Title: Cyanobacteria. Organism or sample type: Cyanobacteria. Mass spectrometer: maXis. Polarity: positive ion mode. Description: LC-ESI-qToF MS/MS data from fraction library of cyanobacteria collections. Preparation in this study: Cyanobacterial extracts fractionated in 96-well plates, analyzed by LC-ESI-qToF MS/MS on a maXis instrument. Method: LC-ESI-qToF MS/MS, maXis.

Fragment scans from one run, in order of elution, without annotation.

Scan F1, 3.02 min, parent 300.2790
300.276 <100> / 140.142 <14> / 208.181 <10> / 255.093 <8> / 204.920 <8> / 113.025 <7> / 228.037 <7> / 233.099 <7> / 162.973 <7> / 111.068 <7> / 257.974 <7> / 298.095 <7> / 138.052 <6> / 240.999 <6> / 284.018 <6> / 262.870 <6> / 223.096 <6> / 239.044 <6> / 209.003 <6> / 164.974 <6> / 275.084 <6> / 283.033 <6>

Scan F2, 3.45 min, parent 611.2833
317.136 <100> / 315.120 <21> / 335.145 <14> / 609.273 <14> / 261.108 <13> / 257.121 <13> / 263.128 <13> / 285.103 <12> / 318.138 <12> / 301.101 <10> / 331.148 <10> / 316.126 <9> / 299.123 <9> / 611.281 <9> / 229.069 <8> / 320.222 <8> / 206.058 <7> / 157.067 <7> / 321.113 <7> / 320.899 <7> / 336.166 <7> / 217.093 <6>

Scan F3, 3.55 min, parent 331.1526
331.149 <100> / 276.196 <14> / 218.096 <11> / 309.224 <11> / 329.140 <11> / 315.172 <11> / 131.085 <10> / 270.118 <10> / 243.908 <10> / 257.106 <10> / 148.087 <9> / 243.203 <9> / 178.947 <9> / 189.096 <9> / 185.126 <9> / 206.116 <9> / 227.109 <9> / 315.142 <9> / 172.117 <9> / 185.096 <9> / 188.095 <9> / 190.164 <9>

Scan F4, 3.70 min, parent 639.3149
331.151 <100> / 347.143 <33> / 329.135 <26> / 332.152 <20> / 637.308 <16> / 257.106 <13> / 313.138 <12> / 330.144 <12> / 349.161 <12> / 348.161 <11> / 287.122 <10> / 315.100 <10> / 231.099 <10> / 332.094 <9> / 158.963 <8> / 335.097 <8> / 271.133 <8> / 345.157 <8> / 343.149 <8> / 285.123 <7> / 415.130 <7> / 161.096 <7>

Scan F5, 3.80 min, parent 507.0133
216.012 <100> / 218.008 <80> / 507.013 <39> / 180.037 <32> / 220.009 <29> / 217.014 <19> / 505.018 <17> / 182.034 <15> / 219.009 <15> / 281.068 <8> / 471.034 <7> / 140.141 <7> / 146.069 <7> / 469.030 <7> / 473.027 <7> / 504.307 <7> / 156.952 <7> / 344.914 <7> / 201.064 <6> / 277.118 <6> / 144.061 <6> / 222.912 <6>

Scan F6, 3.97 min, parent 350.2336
350.235 <100> / 348.286 <12> / 245.079 <11> / 223.152 <11> / 290.168 <10> / 248.167 <10> / 346.090 <10> / 348.208 <9> / 177.094 <9> / 291.175 <8> / 335.242 <8> / 158.963 <8> / 193.068 <7> / 287.028 <7> / 262.180 <7> / 197.901 <7> / 220.114 <7> / 272.032 <7> / 91.058 <7> / 228.142 <7> / 308.273 <7> / 171.132 <7>

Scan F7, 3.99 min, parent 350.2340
350.232 <100> / 348.287 <12> / 167.093 <11> / 148.080 <10> / 250.182 <9> / 290.172 <9> / 330.216 <8> / 234.153 <8> / 262.142 <8> / 283.076 <7> / 273.153 <7> / 179.102 <7> / 226.025 <7> / 100.046 <7> / 273.057 <6> / 152.066 <6> / 223.158 <6> / 168.102 <6> / 317.156 <6> / 176.116 <6> / 167.120 <6> / 348.213 <6>

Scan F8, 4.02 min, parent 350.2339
350.231 <100> / 289.231 <14> / 348.221 <14> / 290.175 <12> / 330.221 <11> / 132.094 <10> / 152.059 <9> / 249.812 <9> / 271.045 <9> / 297.923 <9> / 297.985 <9> / 308.902 <9> / 232.905 <9> / 198.135 <8> / 243.055 <8> / 142.082 <8> / 309.109 <8> / 176.149 <8> / 185.091 <8> / 260.195 <8> / 300.212 <8> / 275.949 <8>

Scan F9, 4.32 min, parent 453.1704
453.167 <100> / 175.956 <8> / 170.908 <8> / 350.163 <8> / 125.096 <7> / 164.966 <7> / 340.301 <7> / 402.902 <7> / 167.069 <7> / 195.108 <7> / 309.133 <7> / 354.201 <7> / 166.093 <6> / 351.047 <6> / 359.125 <6> / 391.226 <6> / 393.924 <6> / 132.992 <6> / 383.206 <6> / 413.252 <6> / 438.049 <6> / 266.136 <6>

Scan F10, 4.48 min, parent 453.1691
453.167 <100> / 315.132 <6> / 255.208 <6> / 343.002 <6> / 112.045 <5> / 341.419 <5> / 354.168 <5> / 252.915 <5> / 393.233 <5> / 451.253 <5> / 391.211 <4>

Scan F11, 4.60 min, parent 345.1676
345.167 <100> / 331.208 <13> / 247.146 <11> / 281.091 <11> / 267.160 <11> / 180.139 <9> / 232.210 <9> / 302.185 <9> / 161.131 <9> / 219.130 <9> / 162.973 <9> / 163.113 <9> / 253.108 <9> / 337.166 <9> / 316.184 <8> / 163.072 <8> / 163.149 <8> / 101.004 <8> / 149.053 <8> / 159.114 <8> / 221.115 <8> / 233.154 <8>

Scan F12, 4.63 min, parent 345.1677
345.165 <100> / 248.162 <18> / 310.251 <15> / 150.070 <11> / 232.127 <10> / 265.163 <10> / 201.086 <10> / 327.129 <10> / 150.099 <10> / 301.151 <10> / 197.062 <9> / 121.103 <9> / 244.111 <9> / 279.186 <9> / 134.101 <9> / 221.138 <9> / 135.052 <9> / 181.085 <9> / 143.085 <8> / 331.217 <8> / 109.105 <8> / 280.897 <8>

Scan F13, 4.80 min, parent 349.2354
349.234 <100> / 347.183 <26> / 331.213 <15> / 135.052 <13> / 316.193 <11> / 317.188 <9> / 179.110 <9> / 289.028 <8> / 256.198 <8> / 302.219 <8> / 263.048 <8> / 230.161 <8> / 199.116 <7> / 333.241 <7> / 146.102 <7> / 303.223 <7> / 303.119 <6> / 155.053 <6> / 148.073 <6> / 158.106 <6> / 164.078 <6> / 304.035 <6>

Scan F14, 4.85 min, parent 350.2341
350.231 <100> / 348.221 <47> / 348.286 <17> / 157.102 <15> / 290.181 <13> / 246.186 <13> / 219.195 <12> / 333.228 <12> / 310.247 <11> / 203.107 <9> / 285.140 <8> / 143.088 <8> / 316.194 <8> / 233.153 <8> / 135.096 <7> / 219.154 <7> / 170.080 <7> / 229.151 <7> / 248.165 <7> / 261.069 <7> / 303.986 <7> / 100.076 <7>

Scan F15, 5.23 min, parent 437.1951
437.190 <100> / 398.225 <26> / 381.217 <12> / 311.145 <9> / 264.735 <9> / 334.177 <8> / 253.050 <8> / 407.099 <8> / 346.167 <8> / 353.194 <8> / 312.185 <7> / 312.220 <7> / 230.040 <7> / 273.156 <7> / 321.067 <7> / 248.116 <7> / 127.076 <7> / 329.219 <7> / 347.186 <7> / 358.179 <7> / 375.141 <7> / 434.227 <7>

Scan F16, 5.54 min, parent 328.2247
285.145 <100> / 303.155 <17> / 286.150 <11> / 263.164 <10> / 264.166 <8> / 287.151 <6> / 304.160 <5> / 235.170 <3> / 189.166 <3> / 123.118 <2> / 299.202 <2> / 123.042 <2> / 264.135 <2> / 109.103 <2> / 251.157 <2> / 249.136 <2> / 308.297 <2> / 200.860 <2> / 296.112 <2> / 230.139 <2> / 133.102 <2> / 265.162 <2>

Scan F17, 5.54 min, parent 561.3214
299.162 <100> / 300.164 <41> / 301.119 <33> / 160.969 <8> / 302.135 <7> / 285.144 <7> / 337.180 <7> / 268.042 <7> / 352.106 <7> / 80.015 <6> / 182.971 <6> / 224.981 <6> / 429.077 <5> / 295.123 <5> / 299.228 <5> / 149.194 <5> / 282.149 <5> / 526.056 <5> / 527.093 <5>

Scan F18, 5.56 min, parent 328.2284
285.146 <100> / 286.151 <22> / 303.154 <21> / 263.164 <12> / 287.155 <7> / 249.144 <4> / 264.160 <4> / 189.161 <4> / 169.102 <4> / 258.253 <3> / 147.086 <3> / 163.113 <3> / 255.083 <3> / 101.002 <3> / 268.133 <3> / 214.010 <3> / 326.186 <3> / 317.056 <3> / 117.076 <3> / 123.045 <3> / 193.959 <3> / 304.160 <2>

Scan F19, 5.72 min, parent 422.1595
422.157 <100> / 341.100 <52> / 277.086 <17> / 241.064 <14> / 347.217 <13> / 263.083 <13> / 307.113 <12> / 171.113 <12> / 296.105 <12> / 285.160 <11> / 209.043 <11> / 309.166 <11> / 107.995 <11> / 245.088 <11> / 207.020 <10> / 254.157 <10> / 129.049 <9> / 295.105 <9> / 239.038 <9> / 360.012 <9> / 407.265 <9> / 407.357 <9>

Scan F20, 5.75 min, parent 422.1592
422.158 <100> / 341.101 <35> / 343.100 <26> / 420.242 <6> / 213.047 <6> / 243.080 <6> / 263.089 <6> / 212.030 <5> / 307.113 <5> / 413.206 <5> / 342.103 <5> / 153.023 <4> / 383.000 <4> / 235.140 <4> / 195.023 <4> / 230.995 <4> / 271.091 <4> / 246.099 <4> / 154.944 <4> / 309.114 <4> / 275.089 <4> / 335.133 <4>

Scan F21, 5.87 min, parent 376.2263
376.226 <100> / 300.169 <11> / 307.951 <9> / 374.203 <8> / 358.213 <8> / 268.737 <7> / 299.162 <7> / 175.079 <6> / 199.149 <6> / 361.225 <6> / 121.066 <6> / 218.089 <6> / 243.952 <5> / 161.093 <5> / 241.085 <5> / 290.719 <5> / 147.079 <5> / 159.079 <5> / 289.170 <5> / 362.664 <5> / 374.247 <5> / 224.105 <5>

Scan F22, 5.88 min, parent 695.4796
376.226 <100> / 377.225 <43> / 342.258 <13> / 610.770 <9> / 378.226 <8> / 404.826 <8> / 693.348 <8> / 345.254 <8> / 158.966 <8> / 220.931 <7> / 356.223 <7> / 374.155 <7> / 344.165 <7> / 374.214 <7> / 390.227 <7> / 519.495 <7> / 434.230 <6> / 226.953 <6> / 231.049 <6> / 355.712 <6> / 690.817 <6> / 343.234 <6>

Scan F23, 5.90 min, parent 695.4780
376.223 <100> / 377.227 <43> / 378.226 <17> / 342.241 <15> / 341.131 <14> / 358.215 <12> / 424.897 <10> / 288.933 <8> / 249.866 <6> / 274.262 <6> / 299.158 <6> / 341.690 <6> / 595.106 <6> / 220.928 <6> / 374.192 <6> / 376.864 <6> / 476.229 <6> / 648.825 <6> / 289.932 <6> / 345.220 <6> / 443.863 <6> / 615.357 <6>

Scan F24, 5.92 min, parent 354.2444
354.243 <100> / 189.162 <18> / 133.099 <14> / 105.070 <11> / 266.155 <11> / 336.227 <11> / 284.161 <10> / 200.109 <8> / 107.089 <8> / 145.104 <7> / 125.093 <7> / 95.086 <7> / 162.100 <6> / 189.143 <6> / 213.088 <6> / 121.101 <6> / 109.096 <6> / 163.148 <5> / 198.106 <5> / 200.142 <5> / 332.097 <5> / 218.114 <5>

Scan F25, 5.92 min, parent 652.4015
376.225 <100> / 299.162 <49> / 377.229 <39> / 358.217 <13> / 300.162 <9> / 359.210 <8> / 287.129 <6> / 296.979 <5> / 299.120 <5> / 361.217 <5> / 209.092 <5> / 376.302 <5> / 447.897 <5> / 314.118 <5> / 652.411 <5> / 297.192 <5> / 405.254 <5> / 563.914 <4> / 175.115 <4> / 360.212 <4> / 169.025 <4> / 295.212 <4>

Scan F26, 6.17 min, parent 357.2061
357.205 <100> / 355.247 <34> / 299.159 <18> / 355.180 <16> / 336.232 <15> / 328.200 <13> / 354.243 <12> / 279.185 <12> / 91.062 <11> / 131.082 <11> / 309.126 <11> / 274.173 <10> / 143.076 <9> / 157.107 <9> / 288.919 <9> / 139.060 <9> / 145.111 <8> / 147.821 <8> / 281.211 <8> / 202.188 <8> / 272.959 <8> / 315.185 <8>

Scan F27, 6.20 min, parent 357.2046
357.203 <100> / 355.247 <39> / 354.241 <38> / 117.072 <15> / 328.209 <14> / 299.156 <12> / 277.176 <11> / 166.063 <11> / 355.176 <9> / 168.919 <7> / 351.130 <7> / 115.042 <7> / 318.249 <7> / 336.235 <7> / 279.119 <7> / 258.183 <6> / 113.057 <6> / 279.191 <6> / 323.161 <6> / 213.118 <6> / 227.109 <6> / 247.155 <6>

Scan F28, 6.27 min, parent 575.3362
299.161 <100> / 300.164 <32> / 317.169 <14> / 318.168 <6> / 301.169 <5> / 446.298 <4> / 313.991 <3> / 439.654 <3> / 262.157 <3> / 161.093 <3> / 299.109 <3> / 492.266 <3> / 163.164 <3> / 466.927 <2> / 262.118 <2> / 297.133 <2> / 340.172 <2> / 271.169 <2> / 273.129 <2> / 298.283 <2> / 301.220 <2> / 481.839 <2>

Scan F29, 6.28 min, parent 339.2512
299.162 <100> / 317.169 <18> / 300.163 <17> / 339.248 <6> / 259.101 <3> / 108.915 <3> / 294.210 <3> / 137.137 <3> / 297.181 <3> / 299.691 <3> / 305.146 <3> / 160.125 <3> / 234.218 <3> / 280.924 <3> / 191.101 <2> / 318.175 <2> / 135.121 <2> / 293.968 <2> / 279.135 <2> / 213.121 <2> / 275.206 <2> / 333.132 <2>

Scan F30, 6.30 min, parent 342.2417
299.162 <100> / 300.164 <42> / 317.172 <17> / 342.242 <11> / 340.187 <5> / 301.175 <4> / 91.976 <4> / 201.129 <3> / 212.200 <3> / 145.068 <3> / 137.058 <3> / 145.099 <3> / 173.093 <3> / 219.104 <3> / 163.110 <3> / 251.773 <3> / 299.076 <3> / 125.060 <3> / 315.146 <3> / 298.745 <3> / 270.156 <3> / 340.262 <2>

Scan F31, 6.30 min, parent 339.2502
299.162 <100> / 317.171 <25> / 300.165 <17> / 339.252 <6> / 257.100 <4> / 318.174 <4> / 188.887 <4> / 271.327 <4> / 275.193 <4> / 159.079 <3> / 96.043 <3> / 141.088 <3> / 197.043 <3> / 258.279 <3> / 161.134 <3> / 213.068 <3> / 213.132 <3> / 301.175 <3> / 325.203 <3> / 223.194 <3> / 277.190 <3> / 299.017 <3>

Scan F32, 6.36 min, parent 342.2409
299.161 <100> / 300.163 <25> / 317.174 <8> / 163.078 <7> / 142.087 <5> / 86.896 <5> / 193.095 <5> / 340.185 <5> / 177.128 <5> / 132.987 <4> / 340.219 <4> / 155.060 <4> / 301.163 <4> / 89.865 <4> / 245.100 <4> / 249.885 <4> / 170.986 <4> / 322.247 <4> / 177.160 <4> / 318.175 <3> / 336.964 <3> / 209.809 <3>

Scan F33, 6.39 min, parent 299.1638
299.162 <100> / 297.182 <47> / 162.101 <2> / 256.204 <1> / 257.252 <1> / 162.975 <1> / 220.936 <1> / 134.945 <1> / 221.935 <1> / 113.059 <1> / 261.188 <1> / 258.282 <1> / 219.133 <1> / 214.923 <1> / 270.017 <1> / 273.156 <1> / 296.907 <1> / 297.075 <1> / 274.221 <1> / 288.179 <1> / 96.084 <1> / 181.117 <1>

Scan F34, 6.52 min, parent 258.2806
258.280 <100> / 256.301 <21> / 147.127 <7> / 159.018 <5> / 220.207 <5> / 177.133 <4> / 213.970 <4> / 121.098 <4> / 157.099 <4> / 179.113 <4> / 248.926 <4> / 133.099 <4> / 256.134 <4> / 95.084 <4> / 123.082 <4> / 253.953 <4> / 101.986 <4> / 218.135 <4> / 125.136 <4> / 137.088 <4> / 163.143 <4> / 187.980 <4>

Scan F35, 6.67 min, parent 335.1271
335.124 <100> / 187.111 <9> / 173.140 <9> / 242.143 <9> / 331.184 <8> / 333.335 <8> / 245.188 <8> / 256.290 <8> / 333.199 <6> / 220.938 <6>

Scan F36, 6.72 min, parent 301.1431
301.141 <100> / 299.161 <17> / 299.202 <3> / 245.078 <3> / 250.158 <2> / 294.794 <2> / 299.069 <2> / 135.128 <1> / 238.099 <1> / 145.104 <1> / 199.121 <1> / 299.102 <1> / 272.136 <1> / 143.087 <1> / 275.086 <1> / 282.082 <1> / 257.163 <1> / 85.061 <1> / 171.082 <1> / 187.887 <1> / 235.059 <1> / 253.186 <1>

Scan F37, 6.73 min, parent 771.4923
771.485 <100> / 673.288 <12> / 438.207 <8> / 626.853 <7> / 420.197 <7> / 446.289 <7> / 158.967 <7> / 504.135 <7> / 686.370 <7> / 586.817 <6> / 497.299 <6> / 226.944 <6> / 234.093 <6> / 658.737 <6> / 385.280 <6> / 119.005 <6> / 193.020 <6> / 434.788 <6> / 497.410 <6> / 535.262 <6> / 726.104 <6> / 313.275 <6>

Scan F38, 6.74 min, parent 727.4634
727.456 <100> / 301.138 <18> / 419.182 <11> / 293.218 <10> / 602.347 <8> / 145.099 <8> / 582.789 <8> / 630.587 <8> / 248.138 <8> / 413.331 <8> / 447.282 <8> / 226.953 <7> / 418.852 <7> / 375.183 <7> / 299.161 <7> / 383.221 <7> / 429.382 <7> / 331.176 <7> / 346.912 <7>

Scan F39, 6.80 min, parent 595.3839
595.383 <100> / 317.114 <58> / 301.144 <28> / 319.155 <14> / 315.159 <13> / 317.211 <13> / 317.164 <12> / 318.123 <12> / 319.221 <11> / 321.243 <10> / 278.109 <9> / 308.839 <9> / 229.171 <9> / 592.347 <9> / 314.181 <8> / 314.062 <8> / 270.145 <8> / 301.220 <8> / 315.103 <7> / 203.033 <7> / 406.208 <7> / 202.126 <7>

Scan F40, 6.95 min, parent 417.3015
417.300 <100> / 397.343 <15> / 233.152 <10> / 273.188 <9> / 415.279 <7> / 350.894 <7> / 217.070 <7> / 398.348 <6> / 173.134 <6> / 123.082 <6> / 201.165 <6> / 244.138 <6> / 269.187 <6> / 111.017 <6> / 193.087 <6> / 126.066 <6> / 149.091 <6> / 155.030 <6> / 300.222 <6> / 214.162 <6> / 234.170 <5> / 125.138 <5>

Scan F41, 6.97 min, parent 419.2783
419.275 <100> / 417.296 <17> / 363.718 <7> / 273.197 <7> / 349.236 <6> / 206.195 <6> / 49.066 <6> / 219.106 <6> / 104.972 <6> / 293.128 <6> / 343.849 <5> / 274.889 <5> / 161.063 <5> / 171.077 <5> / 234.157 <5> / 333.166 <5> / 385.231 <5> / 347.183 <5> / 417.155 <5> / 147.120 <5> / 333.139 <5> / 346.282 <5>

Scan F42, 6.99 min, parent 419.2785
419.275 <100> / 417.292 <4> / 329.209 <3> / 177.162 <3> / 198.080 <3> / 222.119 <3> / 358.246 <3> / 226.081 <2> / 359.234 <2> / 228.121 <2> / 229.129 <2> / 255.112 <2> / 203.112 <2> / 338.204 <2> / 138.064 <2> / 273.188 <2> / 303.230 <2> / 341.210 <2> / 307.089 <2> / 107.962 <2> / 191.115 <2> / 211.083 <2>

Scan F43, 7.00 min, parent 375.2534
375.249 <100> / 373.198 <15> / 373.235 <13> / 277.140 <11> / 155.103 <9> / 263.144 <8> / 237.109 <8> / 276.246 <7> / 161.096 <7> / 326.345 <7> / 203.132 <7> / 247.123 <6> / 263.194 <6> / 264.136 <6> / 373.385 <6> / 352.274 <6> / 288.950 <6> / 322.881 <5> / 331.260 <5> / 166.994 <5> / 167.089 <5> / 169.102 <5>

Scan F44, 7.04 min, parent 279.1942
279.193 <100> / 149.025 <11> / 233.189 <5> / 150.026 <5> / 277.177 <5> / 231.132 <5> / 191.178 <4> / 277.141 <4> / 109.101 <3> / 123.115 <3> / 215.142 <3> / 124.076 <3> / 219.178 <3> / 149.097 <3> / 252.139 <2> / 204.157 <2> / 277.114 <2> / 209.942 <2> / 92.058 <2> / 98.065 <2> / 258.148 <2> / 119.086 <2>

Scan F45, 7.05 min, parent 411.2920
411.290 <100> / 161.134 <14> / 189.091 <14> / 353.249 <14> / 137.061 <9> / 167.087 <9> / 257.145 <9> / 122.071 <8> / 358.243 <8> / 210.107 <8> / 331.230 <8> / 409.279 <7> / 243.139 <7> / 203.104 <7> / 219.139 <7> / 335.235 <7> / 393.320 <7> / 121.066 <7> / 199.110 <7> / 325.249 <7> / 393.272 <7> / 409.235 <7>

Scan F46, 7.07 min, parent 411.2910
411.289 <100> / 353.253 <13> / 159.116 <13> / 229.119 <8> / 161.095 <8> / 313.226 <7> / 159.077 <7> / 189.090 <6> / 225.127 <6> / 145.101 <5> / 147.082 <5> / 108.093 <5> / 258.890 <5> / 135.119 <4> / 171.069 <4> / 184.085 <4> / 249.169 <4> / 271.153 <4> / 284.172 <4> / 334.885 <4> / 201.089 <4> / 133.097 <4>

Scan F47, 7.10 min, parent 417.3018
417.301 <100> / 255.210 <19> / 197.135 <19> / 107.085 <17> / 399.294 <17> / 233.151 <15> / 383.287 <15> / 259.170 <15> / 400.310 <14> / 273.184 <13> / 231.133 <12> / 260.172 <11> / 149.138 <10> / 271.172 <10> / 234.160 <10> / 321.252 <10> / 244.176 <10> / 268.821 <10> / 281.191 <10> / 298.122 <10> / 147.120 <9> / 268.097 <9>

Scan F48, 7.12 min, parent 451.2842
451.281 <100> / 449.280 <14> / 385.184 <12> / 435.279 <9> / 353.195 <9> / 147.115 <8> / 422.260 <8> / 418.229 <8> / 417.253 <7> / 388.263 <7> / 448.760 <7> / 247.130 <7> / 391.238 <7> / 408.860 <7> / 307.127 <6> / 433.039 <6> / 113.073 <6> / 285.143 <6> / 407.272 <6> / 419.749 <6> / 449.189 <6> / 190.982 <6>

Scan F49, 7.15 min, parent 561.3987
561.398 <100> / 135.049 <12> / 283.130 <11> / 263.118 <9> / 220.946 <9> / 229.129 <9> / 288.923 <8> / 435.213 <8> / 211.094 <8> / 495.894 <8> / 218.918 <8> / 371.181 <8> / 277.167 <8> / 359.189 <8> / 270.308 <7> / 379.230 <7> / 559.371 <5>

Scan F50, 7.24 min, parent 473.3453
473.342 <100> / 429.304 <20> / 231.214 <12> / 311.204 <12> / 411.292 <12> / 408.208 <11> / 471.314 <11> / 390.270 <10> / 293.215 <10> / 161.096 <10> / 374.112 <9> / 309.126 <9> / 172.128 <8> / 109.103 <8> / 398.320 <8> / 315.195 <8> / 219.101 <8> / 270.976 <8> / 107.081 <7> / 270.308 <7> / 363.266 <7> / 470.210 <7>

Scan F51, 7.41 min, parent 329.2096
329.208 <100> / 133.100 <15> / 257.154 <11> / 327.231 <11> / 281.193 <10> / 327.203 <10> / 302.167 <10> / 152.961 <9> / 169.102 <9> / 135.121 <9> / 210.133 <9> / 218.930 <9> / 309.263 <9> / 269.978 <8> / 258.890 <8> / 216.021 <8> / 258.154 <8> / 160.122 <8> / 189.123 <8> / 115.060 <8> / 199.891 <8> / 258.247 <8>

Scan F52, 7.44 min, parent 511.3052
511.302 <100> / 327.158 <13> / 409.235 <7> / 424.256 <5> / 410.236 <4> / 368.195 <4> / 381.203 <4> / 395.221 <4> / 353.174 <3> / 468.133 <3> / 425.266 <2> / 494.296 <2> / 328.159 <2> / 329.210 <2> / 341.183 <2> / 367.189 <2> / 479.283 <2> / 495.408 <2> / 509.292 <2> / 396.226 <2> / 298.707 <2> / 269.239 <2>

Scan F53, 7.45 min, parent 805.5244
317.208 <100> / 318.215 <32> / 511.305 <20> / 327.158 <13> / 319.224 <12> / 512.307 <12> / 396.234 <12> / 495.318 <11> / 315.194 <10> / 321.238 <9> / 345.246 <9> / 424.246 <9> / 359.212 <8> / 802.493 <8> / 348.092 <7> / 318.084 <7> / 313.209 <7> / 367.180 <7> / 713.037 <7> / 110.109 <6> / 379.091 <6> / 410.250 <6>

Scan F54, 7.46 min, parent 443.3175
443.317 <100> / 269.153 <18> / 107.083 <15> / 321.225 <15> / 201.161 <15> / 158.101 <14> / 185.130 <13> / 339.233 <12> / 397.268 <12> / 197.099 <12> / 229.124 <11> / 185.107 <11> / 215.181 <11> / 95.092 <11> / 273.218 <10> / 157.103 <10> / 211.108 <10> / 251.143 <9> / 247.143 <9> / 109.108 <9> / 127.058 <9> / 163.151 <9>

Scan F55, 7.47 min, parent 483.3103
437.265 <100> / 438.269 <47> / 439.267 <19> / 406.243 <14> / 403.249 <13> / 420.260 <12> / 405.244 <12> / 428.789 <9> / 171.119 <9> / 455.277 <9> / 329.245 <8> / 433.757 <8> / 442.292 <8> / 433.252 <8> / 370.135 <8> / 135.082 <8> / 471.282 <8> / 125.107 <8> / 260.109 <7> / 175.994 <7> / 372.121 <7> / 269.151 <7>

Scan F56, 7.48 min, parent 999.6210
511.303 <100> / 512.307 <32> / 424.259 <13> / 409.238 <10> / 513.304 <9> / 367.186 <8> / 327.156 <7> / 396.227 <6> / 425.263 <6> / 397.234 <6> / 410.228 <4> / 807.808 <4> / 233.076 <3> / 395.676 <3> / 353.167 <3> / 296.109 <3> / 327.194 <3> / 411.243 <3> / 437.266 <3> / 941.240 <3> / 218.921 <3> / 369.213 <3>

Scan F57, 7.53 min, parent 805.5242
317.207 <100> / 511.300 <54> / 321.244 <48> / 318.210 <35> / 479.269 <21> / 315.192 <19> / 424.261 <16> / 512.302 <15> / 480.268 <12> / 319.218 <12> / 409.234 <12> / 395.043 <11> / 521.889 <11> / 130.102 <10> / 240.925 <10> / 327.174 <10> / 125.096 <9> / 354.198 <9> / 184.078 <9> / 700.987 <9> / 180.939 <9> / 527.256 <9>

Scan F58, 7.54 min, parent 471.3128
471.311 <100> / 469.325 <16> / 339.232 <13> / 269.156 <13> / 304.184 <13> / 321.228 <13> / 469.357 <12> / 249.168 <11> / 279.141 <11> / 322.227 <10> / 389.255 <10> / 395.253 <10> / 231.133 <10> / 349.213 <9> / 159.117 <9> / 214.174 <9> / 167.090 <9> / 237.140 <9> / 301.182 <8> / 323.201 <8> / 407.252 <8> / 164.078 <8>

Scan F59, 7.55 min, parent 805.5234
317.207 <100> / 511.304 <47> / 321.239 <30> / 318.214 <30> / 512.308 <16> / 479.280 <15> / 493.314 <10> / 315.153 <9> / 480.276 <9> / 319.227 <9> / 313.178 <9> / 322.251 <8> / 327.154 <7> / 226.952 <7> / 409.235 <6> / 322.281 <6> / 248.126 <6> / 396.225 <6> / 395.226 <5> / 321.288 <5> / 453.768 <5> / 513.303 <5>

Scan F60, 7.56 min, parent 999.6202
511.303 <100> / 512.305 <30> / 479.274 <21> / 424.260 <7> / 480.280 <6> / 513.308 <5> / 327.157 <5> / 477.298 <4> / 395.216 <3> / 328.158 <3> / 481.281 <3> / 353.174 <2> / 409.233 <2> / 753.435 <2> / 752.971 <2> / 220.068 <2> / 396.224 <2> / 435.253 <2> / 425.265 <2> / 752.452 <2> / 451.243 <2> / 495.301 <1>
